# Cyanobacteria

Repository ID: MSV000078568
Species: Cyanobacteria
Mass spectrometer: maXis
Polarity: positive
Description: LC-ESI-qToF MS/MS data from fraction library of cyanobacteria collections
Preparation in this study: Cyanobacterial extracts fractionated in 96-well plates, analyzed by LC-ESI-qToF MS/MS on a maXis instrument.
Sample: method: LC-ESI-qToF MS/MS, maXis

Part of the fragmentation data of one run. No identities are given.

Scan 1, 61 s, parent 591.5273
281.293; 1 | 282.283; 1 | 309.326; 1 | 309.376; 1 | 371.153; 1 | 403.371; 1 | 437.274; 1 | 439.070; 1 | 486.288; 1 | 523.270; 1 | 525.283; 1 | 536.305; 1 | 554.875; 2 | 571.042; 1 | 571.965; 1 | 588.345; 1 | 588.404; 3 | 589.001; 1 | 589.425; 16 | 589.525; 2 | 589.945; 1 | 591.532; 100

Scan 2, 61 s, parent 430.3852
97.063; 4 | 103.057; 3 | 109.104; 6 | 120.099; 3 | 146.116; 3 | 158.963; 8 | 226.951; 28 | 247.245; 4 | 309.278; 34 | 310.281; 11 | 311.294; 78 | 312.297; 23 | 313.293; 3 | 324.324; 5 | 349.183; 3 | 359.213; 3 | 363.696; 4 | 365.105; 6 | 387.150; 4 | 388.204; 3 | 398.224; 3 | 399.253; 3 | 427.289; 6 | 427.346; 4 | 428.227; 6 | 428.372; 28 | 428.732; 11 | 430.388; 100

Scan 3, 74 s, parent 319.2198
96.898; 4 | 116.008; 5 | 146.011; 5 | 147.008; 6 | 149.963; 4 | 159.858; 4 | 162.972; 100 | 163.978; 6 | 164.971; 4 | 165.967; 4 | 170.931; 5 | 178.967; 6 | 180.983; 38 | 181.012; 5 | 181.982; 5 | 183.980; 4 | 208.982; 4 | 213.954; 5 | 224.911; 4 | 235.161; 4 | 239.040; 5 | 240.987; 65 | 242.983; 7 | 258.991; 4 | 317.241; 4 | 317.266; 4

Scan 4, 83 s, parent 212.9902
97.994; 36 | 107.002; 17 | 116.003; 37 | 116.964; 7 | 118.970; 10 | 125.984; 7 | 128.058; 8 | 129.984; 7 | 134.955; 9 | 134.980; 7 | 135.056; 11 | 136.046; 8 | 137.001; 100 | 137.056; 5 | 137.996; 10 | 146.006; 58 | 147.005; 16 | 165.086; 6 | 167.107; 7 | 172.036; 9 | 176.007; 32 | 183.961; 8 | 186.948; 7 | 194.106; 8 | 194.953; 7 | 195.031; 11 | 195.095; 8

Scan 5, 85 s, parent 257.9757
89.938; 7 | 115.999; 8 | 121.137; 8 | 131.085; 8 | 132.935; 8 | 134.955; 49 | 136.948; 16 | 143.087; 7 | 150.948; 9 | 155.138; 9 | 162.968; 10 | 178.031; 7 | 178.058; 13 | 178.946; 100 | 179.948; 12 | 180.947; 11 | 180.969; 7 | 195.924; 8 | 196.956; 21 | 197.918; 7 | 197.968; 7 | 198.959; 9 | 206.132; 8 | 209.011; 7 | 212.956; 7 | 217.074; 11 | 238.929; 8 | 256.264; 15

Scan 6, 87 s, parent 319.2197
51.980; 6 | 88.080; 5 | 121.065; 4 | 129.964; 6 | 134.978; 4 | 137.060; 5 | 162.974; 100 | 163.975; 7 | 164.967; 12 | 164.991; 4 | 165.063; 4 | 176.137; 5 | 180.982; 26 | 188.128; 5 | 198.997; 8 | 217.130; 6 | 235.948; 5 | 238.975; 5 | 240.987; 55 | 242.981; 6 | 244.103; 5 | 255.168; 5 | 258.995; 8 | 276.207; 6 | 279.112; 5 | 295.029; 6 | 297.918; 5 | 301.210; 4

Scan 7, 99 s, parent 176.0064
78.980; 7 | 90.981; 7 | 97.995; 37 | 100.077; 11 | 101.002; 44 | 102.958; 7 | 103.919; 7 | 106.999; 61 | 107.999; 6 | 116.004; 47 | 116.967; 7 | 117.003; 14 | 117.997; 7 | 125.011; 14 | 130.989; 7 | 134.959; 7 | 135.953; 7 | 136.838; 7 | 136.943; 7 | 137.001; 100 | 138.001; 14 | 146.007; 82 | 147.000; 15 | 148.004; 8 | 150.001; 7 | 155.024; 7 | 156.960; 7 | 158.116; 11

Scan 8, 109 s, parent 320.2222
91.883; 9 | 112.923; 6 | 116.969; 5 | 139.141; 6 | 146.926; 6 | 160.130; 7 | 162.973; 100 | 163.975; 14 | 164.966; 9 | 165.091; 7 | 178.970; 7 | 180.982; 26 | 181.044; 7 | 181.983; 6 | 186.962; 7 | 198.995; 6 | 240.985; 75 | 241.991; 10 | 242.981; 5 | 243.131; 6 | 261.000; 6 | 272.009; 6 | 275.080; 8 | 278.916; 6 | 283.166; 9 | 320.221; 6

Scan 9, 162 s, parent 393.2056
107.967; 4 | 140.068; 4 | 149.023; 11 | 173.150; 4 | 199.073; 4 | 213.899; 6 | 214.986; 6 | 216.933; 4 | 229.042; 5 | 244.115; 5 | 246.923; 4 | 257.226; 4 | 268.933; 4 | 279.162; 4 | 284.937; 4 | 289.017; 5 | 298.891; 4 | 303.089; 4 | 309.175; 4 | 311.142; 5 | 314.945; 4 | 315.185; 4 | 327.190; 6 | 334.935; 5 | 351.067; 4 | 369.201; 4 | 391.276; 4 | 393.209; 100

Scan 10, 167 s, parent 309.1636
83.056; 3 | 120.051; 3 | 131.085; 3 | 136.972; 3 | 138.066; 3 | 144.076; 3 | 152.942; 4 | 166.099; 5 | 192.104; 3 | 194.123; 3 | 202.081; 3 | 209.113; 5 | 215.104; 4 | 221.112; 3 | 223.121; 3 | 243.110; 3 | 261.142; 5 | 262.149; 7 | 263.159; 3 | 265.144; 4 | 268.075; 3 | 277.180; 3 | 289.140; 3 | 291.159; 6 | 292.163; 5 | 293.166; 3 | 307.150; 15 | 309.167; 100

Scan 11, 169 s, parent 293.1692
104.913; 6 | 125.099; 6 | 135.084; 6 | 138.003; 6 | 142.119; 7 | 156.958; 9 | 156.975; 6 | 160.132; 19 | 165.125; 7 | 173.137; 9 | 178.951; 8 | 188.986; 7 | 191.135; 7 | 196.911; 8 | 197.121; 8 | 213.105; 7 | 214.012; 7 | 218.090; 8 | 233.078; 7 | 237.103; 7 | 247.091; 9 | 253.071; 7 | 273.213; 7 | 274.137; 9 | 285.085; 6 | 291.156; 60 | 291.223; 6 | 293.170; 100

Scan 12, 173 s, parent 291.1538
101.004; 2 | 103.004; 2 | 121.104; 3 | 136.088; 2 | 145.060; 2 | 145.103; 2 | 151.004; 3 | 156.037; 2 | 160.132; 8 | 163.006; 2 | 163.037; 2 | 164.966; 3 | 170.071; 2 | 173.032; 2 | 175.141; 3 | 181.074; 2 | 207.060; 3 | 211.065; 2 | 231.204; 3 | 231.843; 2 | 233.114; 2 | 245.108; 4 | 253.302; 2 | 261.244; 2 | 263.168; 2 | 273.215; 5 | 289.139; 24 | 291.155; 100

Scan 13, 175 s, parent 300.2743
107.085; 14 | 119.087; 14 | 121.100; 8 | 140.142; 15 | 153.097; 8 | 160.111; 7 | 161.094; 8 | 162.969; 13 | 166.170; 7 | 171.117; 7 | 188.085; 8 | 192.151; 7 | 203.072; 8 | 207.062; 8 | 209.153; 8 | 218.160; 8 | 219.126; 7 | 220.932; 7 | 222.011; 7 | 223.061; 7 | 223.945; 7 | 224.082; 8 | 227.182; 8 | 234.091; 7 | 253.987; 7 | 255.054; 8 | 298.190; 11 | 300.275; 100

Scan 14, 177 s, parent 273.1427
118.036; 13 | 135.054; 12 | 141.059; 12 | 151.005; 13 | 163.111; 12 | 165.941; 11 | 169.068; 16 | 175.075; 11 | 184.070; 18 | 193.072; 13 | 193.117; 27 | 194.991; 22 | 195.048; 13 | 195.099; 13 | 195.136; 18 | 195.948; 25 | 205.130; 12 | 210.100; 12 | 211.067; 13 | 212.159; 13 | 217.121; 14 | 232.064; 13 | 232.131; 11 | 233.127; 13 | 248.094; 14 | 257.277; 12 | 271.131; 63 | 273.146; 100

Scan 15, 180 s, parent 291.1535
117.074; 5 | 121.100; 4 | 134.985; 4 | 135.082; 4 | 142.122; 4 | 144.103; 4 | 160.137; 12 | 164.958; 5 | 165.086; 6 | 175.107; 6 | 190.129; 4 | 201.812; 4 | 203.115; 4 | 209.080; 4 | 212.064; 4 | 215.140; 4 | 224.974; 4 | 225.057; 5 | 231.004; 5 | 241.116; 6 | 259.128; 6 | 264.141; 4 | 273.148; 6 | 273.214; 5 | 275.163; 4 | 289.081; 4 | 289.139; 44 | 291.156; 100

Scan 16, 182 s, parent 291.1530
118.918; 7 | 134.980; 10 | 143.044; 8 | 154.049; 8 | 160.133; 13 | 175.112; 7 | 187.147; 7 | 189.055; 7 | 199.113; 8 | 204.111; 8 | 211.981; 10 | 215.096; 7 | 216.110; 8 | 222.141; 10 | 236.004; 7 | 243.076; 7 | 243.134; 17 | 249.107; 7 | 253.189; 7 | 254.116; 8 | 257.157; 9 | 273.145; 13 | 273.215; 11 | 275.204; 8 | 277.131; 7 | 279.172; 7 | 289.138; 79 | 291.155; 100

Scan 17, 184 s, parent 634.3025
104.071; 19 | 115.127; 10 | 149.095; 12 | 171.080; 9 | 201.086; 10 | 211.131; 11 | 224.049; 17 | 233.081; 10 | 244.131; 32 | 245.115; 12 | 246.141; 10 | 264.159; 16 | 280.106; 17 | 287.160; 9 | 291.060; 12 | 323.149; 16 | 353.136; 20 | 365.159; 9 | 374.108; 10 | 384.140; 10 | 386.113; 9 | 548.321; 11 | 558.495; 13 | 616.294; 100 | 617.305; 41 | 618.300; 33 | 619.291; 26 | 634.310; 27

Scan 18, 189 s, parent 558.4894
139.078; 10 | 143.096; 8 | 150.966; 8 | 155.071; 8 | 159.077; 9 | 202.109; 8 | 229.118; 14 | 231.136; 16 | 234.082; 9 | 240.989; 9 | 248.103; 9 | 274.150; 10 | 275.166; 9 | 287.128; 9 | 288.121; 9 | 289.137; 12 | 291.108; 8 | 291.155; 100 | 292.159; 17 | 293.168; 13 | 293.786; 11 | 298.107; 10 | 306.143; 9 | 307.150; 18 | 472.821; 8 | 519.975; 16 | 528.503; 9 | 540.000; 12

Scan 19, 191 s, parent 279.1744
67.062; 6 | 105.066; 5 | 107.999; 5 | 117.070; 5 | 119.085; 8 | 121.099; 8 | 137.002; 5 | 142.074; 7 | 145.100; 11 | 146.013; 6 | 147.030; 5 | 147.112; 5 | 151.117; 5 | 153.039; 5 | 155.091; 5 | 157.101; 5 | 158.077; 7 | 159.048; 5 | 161.056; 10 | 173.126; 9 | 209.083; 7 | 211.149; 6 | 219.143; 5 | 219.995; 5 | 233.154; 6 | 262.181; 5 | 277.136; 6 | 279.177; 100

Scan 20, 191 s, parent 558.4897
71.984; 11 | 135.082; 9 | 143.189; 10 | 149.059; 11 | 165.087; 9 | 253.109; 10 | 258.130; 10 | 265.105; 11 | 268.153; 10 | 271.094; 9 | 273.149; 9 | 287.128; 10 | 289.147; 19 | 291.154; 100 | 292.161; 29 | 295.104; 9 | 307.150; 13 | 309.165; 11 | 310.167; 9 | 333.037; 13 | 500.988; 10 | 518.929; 12 | 519.485; 16 | 519.987; 13 | 526.035; 9 | 528.494; 14 | 540.025; 11 | 542.016; 11

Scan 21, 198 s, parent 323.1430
105.030; 7 | 123.042; 14 | 134.982; 6 | 144.112; 7 | 149.096; 8 | 157.025; 8 | 159.102; 7 | 160.117; 8 | 162.973; 14 | 163.070; 6 | 188.052; 7 | 191.066; 36 | 194.093; 8 | 198.995; 6 | 211.108; 7 | 220.128; 6 | 222.087; 7 | 241.097; 7 | 242.981; 19 | 243.986; 6 | 244.983; 18 | 247.133; 13 | 265.102; 7 | 273.120; 9 | 321.102; 10 | 321.136; 15 | 321.204; 11 | 323.146; 100

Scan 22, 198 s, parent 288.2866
102.091; 7 | 116.107; 7 | 117.991; 7 | 120.101; 18 | 124.992; 6 | 143.108; 8 | 144.100; 6 | 147.083; 7 | 157.102; 7 | 159.073; 8 | 165.093; 6 | 168.916; 6 | 173.092; 6 | 191.146; 7 | 201.094; 8 | 203.046; 8 | 211.044; 7 | 227.080; 7 | 232.246; 8 | 233.131; 6 | 242.124; 7 | 244.216; 8 | 244.265; 12 | 247.126; 7 | 273.225; 8 | 286.138; 7 | 286.165; 9 | 288.289; 100

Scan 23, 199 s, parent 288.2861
86.035; 4 | 95.011; 4 | 102.092; 3 | 117.067; 3 | 120.106; 7 | 125.095; 4 | 145.060; 3 | 153.063; 3 | 156.945; 4 | 158.120; 4 | 163.082; 4 | 169.073; 4 | 174.023; 3 | 176.048; 4 | 177.137; 3 | 195.136; 3 | 217.071; 7 | 220.110; 4 | 225.227; 5 | 227.107; 4 | 240.896; 3 | 241.239; 4 | 242.260; 3 | 244.261; 6 | 247.968; 4 | 249.079; 4 | 272.125; 3 | 288.287; 100

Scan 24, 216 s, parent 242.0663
118.963; 5 | 119.085; 5 | 144.986; 5 | 145.984; 6 | 147.010; 5 | 147.116; 6 | 147.950; 5 | 149.025; 4 | 160.972; 4 | 162.973; 100 | 163.011; 6 | 163.974; 5 | 164.964; 5 | 173.805; 6 | 174.991; 4 | 175.953; 5 | 178.999; 5 | 180.984; 20 | 181.122; 6 | 185.005; 5 | 189.983; 4 | 195.070; 4 | 197.037; 6 | 200.116; 6 | 202.064; 5 | 203.099; 5 | 228.907; 5 | 240.100; 6

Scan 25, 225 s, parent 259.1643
58.023; 8 | 101.952; 7 | 103.050; 7 | 110.009; 7 | 133.089; 9 | 137.001; 7 | 137.993; 6 | 145.097; 9 | 146.022; 8 | 146.097; 7 | 151.939; 6 | 161.043; 7 | 164.940; 8 | 178.945; 12 | 179.959; 19 | 180.937; 7 | 181.972; 8 | 184.007; 7 | 195.111; 7 | 196.922; 9 | 203.009; 8 | 206.009; 9 | 207.945; 7 | 218.054; 7 | 241.137; 7 | 257.151; 81 | 257.251; 8 | 259.166; 100

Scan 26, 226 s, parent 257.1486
113.041; 4 | 121.100; 7 | 132.057; 4 | 134.956; 4 | 136.924; 4 | 139.109; 5 | 145.100; 4 | 147.116; 4 | 154.937; 5 | 161.018; 4 | 173.127; 5 | 176.066; 5 | 176.963; 5 | 177.108; 4 | 178.083; 4 | 178.944; 11 | 179.961; 8 | 180.941; 6 | 181.127; 5 | 204.196; 5 | 212.956; 6 | 219.172; 5 | 238.180; 4 | 238.225; 6 | 248.037; 6 | 255.135; 6 | 255.157; 5 | 257.149; 100

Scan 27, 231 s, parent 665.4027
109.096; 3 | 115.037; 3 | 133.095; 3 | 158.069; 3 | 165.053; 3 | 190.988; 3 | 242.923; 3 | 259.091; 3 | 271.130; 3 | 275.136; 3 | 289.128; 4 | 324.656; 3 | 325.981; 3 | 339.111; 4 | 387.200; 3 | 395.143; 3 | 398.993; 3 | 399.269; 3 | 413.257; 4 | 414.274; 4 | 415.142; 3 | 415.198; 3 | 449.969; 3 | 450.869; 5 | 650.078; 3 | 661.791; 3 | 662.462; 3 | 665.407; 100

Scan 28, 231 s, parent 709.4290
189.052; 3 | 241.016; 3 | 248.143; 3 | 259.109; 5 | 284.014; 3 | 286.161; 3 | 305.130; 3 | 320.941; 3 | 348.164; 3 | 392.852; 3 | 424.832; 3 | 437.193; 6 | 438.194; 5 | 441.302; 3 | 448.898; 4 | 453.169; 6 | 455.168; 5 | 456.286; 3 | 474.918; 3 | 523.285; 4 | 534.241; 3 | 537.240; 4 | 613.101; 4 | 633.005; 3 | 666.026; 3 | 670.049; 3 | 709.432; 100

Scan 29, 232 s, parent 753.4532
161.093; 4 | 162.970; 4 | 223.891; 5 | 253.038; 3 | 284.970; 5 | 321.088; 4 | 341.093; 4 | 350.884; 5 | 379.954; 4 | 382.075; 5 | 433.014; 4 | 437.191; 22 | 438.198; 7 | 439.219; 4 | 505.180; 4 | 593.616; 5 | 605.301; 5 | 611.525; 5 | 711.952; 5 | 753.459; 100

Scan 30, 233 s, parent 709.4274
185.154; 3 | 215.140; 3 | 231.131; 2 | 274.097; 3 | 275.011; 2 | 285.081; 3 | 290.989; 3 | 303.148; 2 | 360.114; 3 | 385.112; 3 | 425.181; 2 | 425.276; 3 | 429.183; 2 | 437.189; 7 | 438.194; 6 | 441.123; 3 | 454.167; 3 | 492.446; 3 | 497.161; 3 | 508.038; 3 | 527.011; 2 | 540.617; 2 | 551.303; 3 | 634.028; 2 | 646.916; 2 | 674.481; 2 | 684.452; 2 | 709.434; 100
